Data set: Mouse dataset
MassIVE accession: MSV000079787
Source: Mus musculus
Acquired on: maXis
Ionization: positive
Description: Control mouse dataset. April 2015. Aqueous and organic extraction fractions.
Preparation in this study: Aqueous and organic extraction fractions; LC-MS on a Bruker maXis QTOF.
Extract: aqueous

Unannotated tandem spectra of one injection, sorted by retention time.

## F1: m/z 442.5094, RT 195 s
strong (>30%): 102.055 127.085 129.066 167.082 403.113
medium (5-30%): 240.095 290.092 389.099 404.121 407.122 410.681 412.144 433.145 437.159

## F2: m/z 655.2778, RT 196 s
strong (>30%): 129.066 147.076 205.118 240.098 258.107 526.731
medium (5-30%): 155.077 185.089 223.070 280.087 284.128 426.199 469.142 525.266

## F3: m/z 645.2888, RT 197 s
strong (>30%): 129.066 159.113 205.117 258.105 413.165 528.196
medium (5-30%): 187.108 212.100 240.096 284.123 285.134 492.696 545.219 639.235

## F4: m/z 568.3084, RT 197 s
strong (>30%): 129.101 159.090 185.164 202.085 204.134 213.162 274.102 390.216
medium (5-30%): 200.134 226.117 240.129 244.128 426.235 444.255

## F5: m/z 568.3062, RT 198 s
strong (>30%): 129.103 159.091 185.166 197.122 204.131 207.105 213.161 226.119 390.211
medium (5-30%): 112.084 186.126 202.082 244.126 360.195

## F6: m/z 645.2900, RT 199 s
strong (>30%): 129.066 159.113 187.108 205.117 241.091 244.091 258.113 284.123 413.168 510.174 528.190
medium (5-30%): 155.085 529.205 638.239

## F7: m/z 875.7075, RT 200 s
strong (>30%): 185.090 213.087 326.172 454.226 875.714
medium (5-30%): 129.101 183.146 189.121 196.060 214.086 216.097 343.195 413.166 866.348

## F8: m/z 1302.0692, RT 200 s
strong (>30%): 213.083 326.173 844.371 845.366 1302.067
medium (5-30%): 185.091 227.064 244.091 308.165 454.232 568.271 846.375 972.406 1243.028

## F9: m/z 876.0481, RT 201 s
strong (>30%): 102.055 132.102 171.116 185.092 203.140 213.085 244.095 413.162 528.191 545.217 656.258 727.299 829.360 858.385

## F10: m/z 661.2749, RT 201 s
strong (>30%): 118.088 129.102 181.059 183.146 185.090 186.095 198.088 211.143 213.087 226.082 454.226
medium (5-30%): 216.096 245.079 298.174

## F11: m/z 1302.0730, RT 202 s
strong (>30%): 213.089 326.176 656.257 844.367 845.363 1302.080
medium (5-30%): 185.089 454.227 727.276 728.304 827.335 846.368 1102.485 1191.544

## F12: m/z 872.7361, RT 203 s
strong (>30%): 132.100 185.092 203.137 213.086 326.170 454.228 872.733
medium (5-30%): 129.103 183.147 227.067 245.074 283.173 298.174 343.199

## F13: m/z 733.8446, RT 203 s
strong (>30%): 227.066 245.078 316.112 387.148
medium (5-30%): 171.112 187.071 189.089 197.130 288.117 341.170 486.210 622.340 633.256 644.014

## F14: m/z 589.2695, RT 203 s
strong (>30%): 129.103 157.133 185.128 363.204
medium (5-30%): 185.088 199.069 232.072 255.144 306.172 429.109 433.962 454.252 581.265 583.118

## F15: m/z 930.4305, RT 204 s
strong (>30%): 129.102 185.091 205.118 213.086 283.172 304.193 326.169 444.173 622.035 726.351 862.394 930.440
medium (5-30%): 206.115 515.265

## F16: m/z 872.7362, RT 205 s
strong (>30%): 129.105 130.101 183.150 185.093 196.061 211.142 213.088 216.093 284.128 308.157 326.166 528.192 857.445 872.726

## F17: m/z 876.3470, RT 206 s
strong (>30%): 185.092 213.086 326.170 876.352
medium (5-30%): 132.104 171.074 196.061 199.068 214.086 242.146 243.105 299.164 454.225 528.194

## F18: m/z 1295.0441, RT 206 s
strong (>30%): 844.365 845.363
medium (5-30%): 284.123 317.181 413.165 444.169 568.276 656.253 669.311 727.287 784.332 846.383 972.439 1235.986

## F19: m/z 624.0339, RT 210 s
strong (>30%): 622.029
medium (5-30%): 477.990 540.006
weak (<5%): 393.971 475.995 558.015 624.032

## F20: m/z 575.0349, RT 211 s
strong (>30%): 136.076 156.076 193.098 221.092 244.126
medium (5-30%): 110.070 112.091 120.082 129.101 130.062 137.078 169.064 172.105 349.149

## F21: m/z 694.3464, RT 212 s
strong (>30%): 129.102 227.065 245.077 288.117 316.112 387.152
medium (5-30%): 187.068 189.088 217.084 228.066 258.104 258.145 276.158 286.102

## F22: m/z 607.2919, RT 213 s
strong (>30%): 110.072 129.104 136.075 193.095 221.092
medium (5-30%): 102.055 119.045 141.102 186.084 195.076 278.111 285.117 298.133 349.964

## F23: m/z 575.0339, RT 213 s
strong (>30%): 129.103 136.076 156.079 193.097 221.095 572.769
medium (5-30%): 173.126 185.090 223.109 255.141 286.166 312.167 479.854 503.281

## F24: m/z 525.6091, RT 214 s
strong (>30%): 110.073 120.080 129.102 132.081 159.089 173.130 180.113 185.164 202.081 226.121 245.086 389.131 402.171 412.180

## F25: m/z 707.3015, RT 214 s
strong (>30%): 129.104 183.150 185.091 205.118 213.088 326.173
medium (5-30%): 131.114 159.114 171.118 172.108 187.071 208.104 454.226 528.220

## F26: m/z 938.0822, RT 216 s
strong (>30%): 185.091 205.117 213.087 219.132 727.286 884.388
medium (5-30%): 129.067 171.113 173.128 326.170 656.250 756.346 812.672 884.889

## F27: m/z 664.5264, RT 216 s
strong (>30%): 129.066 129.101 132.102 147.076 181.064 183.147 185.090 196.060 198.090 203.140 213.087 240.094 326.168 622.032

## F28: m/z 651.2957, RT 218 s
strong (>30%): 120.082 129.065 129.101 136.075 143.116 173.126 175.118 219.134 226.120 227.066 240.099 284.126 413.164 527.212

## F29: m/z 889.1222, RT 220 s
strong (>30%): 227.063 316.113 317.114 387.153
medium (5-30%): 159.073 171.113 185.093 187.074 245.077 486.216 543.252 610.932 611.242 727.289

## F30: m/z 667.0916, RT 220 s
strong (>30%): 129.101 143.116 159.076 171.079 171.114 187.070 187.106 213.086 217.082 227.066 245.075 286.102 316.115 622.024

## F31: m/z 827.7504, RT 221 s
strong (>30%): 129.102 226.118 244.127
medium (5-30%): 102.055 130.105 185.092 187.070 213.089 216.132 217.081 240.133 258.106 313.186 325.185

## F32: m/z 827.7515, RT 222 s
strong (>30%): 129.102 226.118 244.128
medium (5-30%): 130.103 183.149 213.086 216.134 217.082 240.133 258.143 313.188 344.127 442.225 544.206

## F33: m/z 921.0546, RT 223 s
strong (>30%): 129.102 159.120 171.105 187.074 205.119 259.094 284.123 304.186 326.169 339.195 656.241 770.227 872.880 919.436

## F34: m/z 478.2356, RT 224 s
strong (>30%): 129.103 130.088 213.085 226.120
medium (5-30%): 115.082 120.082 147.110 183.075 198.127 207.113 219.076 240.135 243.135 285.107

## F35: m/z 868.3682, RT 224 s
strong (>30%): 132.101 167.083 185.091 196.056 203.137 213.086 216.090 284.121 326.169 454.234 528.196 545.220 656.252 784.318

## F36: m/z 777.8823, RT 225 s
strong (>30%): 227.066 245.077 316.114 387.150
medium (5-30%): 129.103 133.060 143.118 187.071 215.103 228.068 244.092 258.108 288.119 317.115

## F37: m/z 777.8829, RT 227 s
strong (>30%): 133.060 143.118 187.073 227.067 245.077 316.114 387.150
medium (5-30%): 129.103 189.088 215.103 217.081 258.108 288.117 317.113

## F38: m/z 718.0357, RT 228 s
strong (>30%): 129.102 213.086 226.116 718.034
medium (5-30%): 115.088 120.082 130.082 216.132 240.134 244.133 260.197 344.125 544.214 712.041

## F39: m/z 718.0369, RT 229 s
strong (>30%): 129.103 226.118
medium (5-30%): 102.057 130.104 183.153 213.089 215.132 216.135 240.131 244.130 344.232 456.206 716.290 718.029

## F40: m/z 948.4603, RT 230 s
strong (>30%): 227.064 316.112 387.152
medium (5-30%): 133.063 187.072 245.076 258.106 288.118 301.151 317.115 388.155 486.220 814.360 948.472

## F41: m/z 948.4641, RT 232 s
strong (>30%): 227.066 245.075 316.114 387.149
medium (5-30%): 129.102 143.122 187.071 217.079 258.108 288.119 301.152 317.116 388.150 486.217

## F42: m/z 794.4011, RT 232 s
strong (>30%): 227.068 245.073 286.106 288.119 316.111 368.192 387.146 794.401
medium (5-30%): 115.088 129.097 171.116 200.103 386.206 455.190

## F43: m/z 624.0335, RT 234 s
strong (>30%): 622.030
medium (5-30%): 477.989 540.005
weak (<5%): 129.103 475.994 558.014

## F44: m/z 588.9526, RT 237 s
strong (>30%): 129.101 213.084 226.117 244.130 254.149 346.239
medium (5-30%): 110.072 120.079 159.090 187.075 320.111 344.121 387.177 433.142

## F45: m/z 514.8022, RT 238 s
strong (>30%): 120.079 129.102 130.086 173.124 183.149 251.119 288.126 446.256
medium (5-30%): 187.106 199.109 201.086 219.110 252.127 425.186

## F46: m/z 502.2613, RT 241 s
strong (>30%): 129.102 213.085 226.118 244.129
medium (5-30%): 120.081 147.112 159.076 185.091 197.126 207.112 208.106 226.157 243.136 396.199

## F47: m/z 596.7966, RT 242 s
strong (>30%): 175.117 452.755 596.792
medium (5-30%): 120.080 129.102 136.075 141.101 146.064 158.091 207.125 235.108 397.210 453.261 489.251

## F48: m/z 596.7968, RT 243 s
strong (>30%): 120.081 129.100 169.098 175.118 453.253 596.795
medium (5-30%): 102.057 143.118 146.064 174.058 235.108 289.083 326.174 452.758

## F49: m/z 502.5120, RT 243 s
strong (>30%): 120.079 129.101 147.111 213.087 226.116
medium (5-30%): 110.071 127.085 129.061 130.087 136.074 157.133 242.182 244.132 255.064

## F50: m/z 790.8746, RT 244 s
strong (>30%): 129.103 143.119 171.109 232.140 588.314
medium (5-30%): 136.073 173.132 175.117 183.111 187.069 272.117 361.184 703.350 715.819

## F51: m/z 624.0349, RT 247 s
strong (>30%): 622.029
medium (5-30%): 477.988 540.007
weak (<5%): 393.969 413.974 455.986 475.990 558.019 624.030

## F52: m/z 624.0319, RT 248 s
strong (>30%): 622.029
medium (5-30%): 477.988 540.004
weak (<5%): 475.992 558.013

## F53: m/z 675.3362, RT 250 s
strong (>30%): 120.080 129.102 213.084 226.122 244.130
medium (5-30%): 102.054 136.073 141.101 240.133 258.141 355.154 433.256 447.156 585.256

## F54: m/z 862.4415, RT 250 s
strong (>30%): 862.442
medium (5-30%): 129.103 158.092 175.121 226.116 287.152 302.145 547.258
weak (<5%): 185.100 343.228 394.070 631.327 716.969 842.494

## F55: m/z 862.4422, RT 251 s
strong (>30%): 862.444
medium (5-30%): 102.059 201.122 287.147 343.221 369.214 413.182 432.252 462.161 515.282 610.224 636.001 790.078 848.411

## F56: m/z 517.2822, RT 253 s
strong (>30%): 110.074 129.102 185.087 187.106 213.083
medium (5-30%): 127.086 155.083 159.094 173.053 173.133 226.155 377.156 429.284 505.219

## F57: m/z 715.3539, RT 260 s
strong (>30%): 120.078 129.102 136.076 159.114 171.149 199.143 201.121 205.118 253.119 304.117 383.167
medium (5-30%): 137.080 247.111 286.140

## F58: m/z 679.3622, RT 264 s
strong (>30%): 129.102 136.073 143.117 171.113 173.126 217.079 226.111 226.152 240.130 258.143 341.175 356.147 500.777 622.032

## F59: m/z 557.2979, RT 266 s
strong (>30%): 129.103 136.073 166.064 187.071 235.120 237.122
medium (5-30%): 110.071 173.091 207.118 285.125 341.170 400.158 497.206 498.211

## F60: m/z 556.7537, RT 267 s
strong (>30%): 110.072 136.074 174.091 235.120 237.123 285.134 382.150
medium (5-30%): 166.060 187.109 236.122 265.114 382.183 400.158 497.218

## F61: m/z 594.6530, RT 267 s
strong (>30%): 110.072 129.103 159.088 166.059 209.139 220.109 237.134
medium (5-30%): 130.063 186.109 204.129 223.157 250.079 331.172 390.218

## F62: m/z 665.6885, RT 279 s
strong (>30%): 129.100 159.092 622.030
medium (5-30%): 102.060 136.078 155.083 201.121 238.128 284.121 330.199 377.151 417.255 623.040 661.362

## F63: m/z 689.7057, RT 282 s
strong (>30%): 110.071 129.102 159.091 166.061 220.107 237.134
medium (5-30%): 164.119 186.122 209.140 350.217 372.200 444.221 488.285 689.703

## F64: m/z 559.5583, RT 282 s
strong (>30%): 110.072 129.101 159.091 169.134 209.093 240.133 244.127
medium (5-30%): 120.080 197.126 226.119 359.176 372.187 486.281 496.241

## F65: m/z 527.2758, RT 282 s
strong (>30%): 110.070 120.080 129.104 166.059 178.137 183.146 226.158 251.149 525.768
medium (5-30%): 139.083 207.116 312.128 429.287 463.251

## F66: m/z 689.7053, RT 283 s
strong (>30%): 129.103 159.090 166.060 220.107 237.134
medium (5-30%): 110.071 160.095 186.122 204.097 209.139 251.148 258.144 350.217 372.198

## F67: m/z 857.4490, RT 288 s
strong (>30%): 110.072 171.071 216.098 244.090 356.149 357.176 367.179 414.196 415.205 499.282 527.284 857.441
medium (5-30%): 136.075 840.421

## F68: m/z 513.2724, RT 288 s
strong (>30%): 110.074 129.101 159.090 170.062 186.122 237.133 471.267 488.282
medium (5-30%): 93.046 166.058 209.141 213.121 245.134 451.265

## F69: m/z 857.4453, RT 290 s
strong (>30%): 129.099 216.098 244.092 357.177 414.195
medium (5-30%): 136.077 211.140 244.126 341.185 358.167 397.157 501.227 644.393 857.437

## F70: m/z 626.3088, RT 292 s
strong (>30%): 623.028 624.033
medium (5-30%): 110.074 120.081 129.102 198.129 213.082 226.118 226.153 297.226 321.173 342.083 454.902 541.011

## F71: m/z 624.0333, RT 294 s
strong (>30%): 622.028
medium (5-30%): 477.990 540.005
weak (<5%): 393.970 475.997 558.014 624.039

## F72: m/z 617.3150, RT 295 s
strong (>30%): 120.080 129.104 136.078 166.083 201.120 210.142 223.152 237.140 253.166 423.168 456.344 512.874 561.216
medium (5-30%): 181.096

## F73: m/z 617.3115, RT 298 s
strong (>30%): 110.072 129.101 130.053 159.091 166.055 201.119 213.087 226.154 237.131 285.134 499.239 540.012 558.016 610.312

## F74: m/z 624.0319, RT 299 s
strong (>30%): 622.028
medium (5-30%): 477.989 540.006 558.018
weak (<5%): 475.995 624.031

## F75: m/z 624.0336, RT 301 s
strong (>30%): 622.029
medium (5-30%): 477.991 540.004 558.015
weak (<5%): 413.976 455.989 475.994

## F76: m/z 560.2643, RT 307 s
strong (>30%): 560.258
medium (5-30%): 110.070 120.080 129.104 149.138 195.086 383.156 387.167 484.724 506.231 511.208 517.763 524.246 558.237

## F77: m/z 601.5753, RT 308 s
strong (>30%): 136.077 554.251 554.750
medium (5-30%): 129.099 130.049 158.046 185.058 221.129 226.152 292.143 337.250 500.200 527.266 555.246

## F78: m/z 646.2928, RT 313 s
strong (>30%): 552.227 554.243
medium (5-30%): 120.085 195.076 200.142 201.113 415.206 521.973 553.232 555.244 556.249 560.268 572.252 573.249

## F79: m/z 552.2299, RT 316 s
strong (>30%): 552.228
medium (5-30%): 110.070 467.076 518.221 534.217 535.225 536.232 544.234
weak (<5%): 313.184 478.169 499.217 517.232 527.244 536.743

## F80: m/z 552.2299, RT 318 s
strong (>30%): 536.235 552.229
medium (5-30%): 120.084 136.076 191.116 218.980 245.065 245.133 273.779 418.502 445.405 474.221 534.217 535.231

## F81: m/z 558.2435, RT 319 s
strong (>30%): 538.244 556.237 558.244
medium (5-30%): 136.080 161.136 223.149 346.107 353.955 402.874 467.118 504.223 505.227 508.202 519.244

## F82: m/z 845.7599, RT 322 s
strong (>30%): 104.054 129.103 149.074 187.143 201.122 244.092 260.106 261.109 261.159 300.118 373.190 401.166 733.462 796.980

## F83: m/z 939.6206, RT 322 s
strong (>30%): 129.101 185.089 186.125 201.121 215.139 260.106 373.190 732.948
medium (5-30%): 104.052 149.074 187.142 300.121 344.183 733.469

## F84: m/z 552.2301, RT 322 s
strong (>30%): 534.220 552.231
medium (5-30%): 120.078 141.102 191.116 350.031 352.120 382.688 436.187 500.218 536.235 537.230 549.295 550.303

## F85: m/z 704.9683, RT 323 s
strong (>30%): 129.103 136.075 187.144 215.137 260.106
medium (5-30%): 104.053 120.080 186.124 201.123 240.134 300.119 373.188 604.382 668.903

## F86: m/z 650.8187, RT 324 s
strong (>30%): 110.071 129.102 136.076 149.073 186.122 187.144 260.105
medium (5-30%): 102.054 120.080 169.132 223.155 251.149 304.113 373.190

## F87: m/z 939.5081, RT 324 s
strong (>30%): 129.101 149.073 187.142 215.137 260.105 373.188 733.453
medium (5-30%): 157.096 175.116 243.078 344.183 358.179 430.192 890.687

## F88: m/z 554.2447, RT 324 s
strong (>30%): 120.078 536.228 552.229 554.246
medium (5-30%): 159.089 217.142 264.109 486.298 500.214 517.876 519.249 534.219 535.225 537.243

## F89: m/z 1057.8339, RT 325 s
strong (>30%): 129.100 149.073 187.143 215.140 260.106 373.194 420.193
medium (5-30%): 101.073 104.052 173.129 243.078 243.129 443.239 871.503

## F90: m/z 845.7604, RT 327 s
strong (>30%): 129.102 136.075 149.074 187.144 215.139 260.107 300.117 373.188 669.408 732.952 796.986
medium (5-30%): 186.123 401.165 668.905

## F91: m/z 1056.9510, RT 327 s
strong (>30%): 129.101 187.147 215.135 260.106 300.115 344.181 373.189 871.474 872.521
medium (5-30%): 104.053 120.080 831.477 884.894 891.084
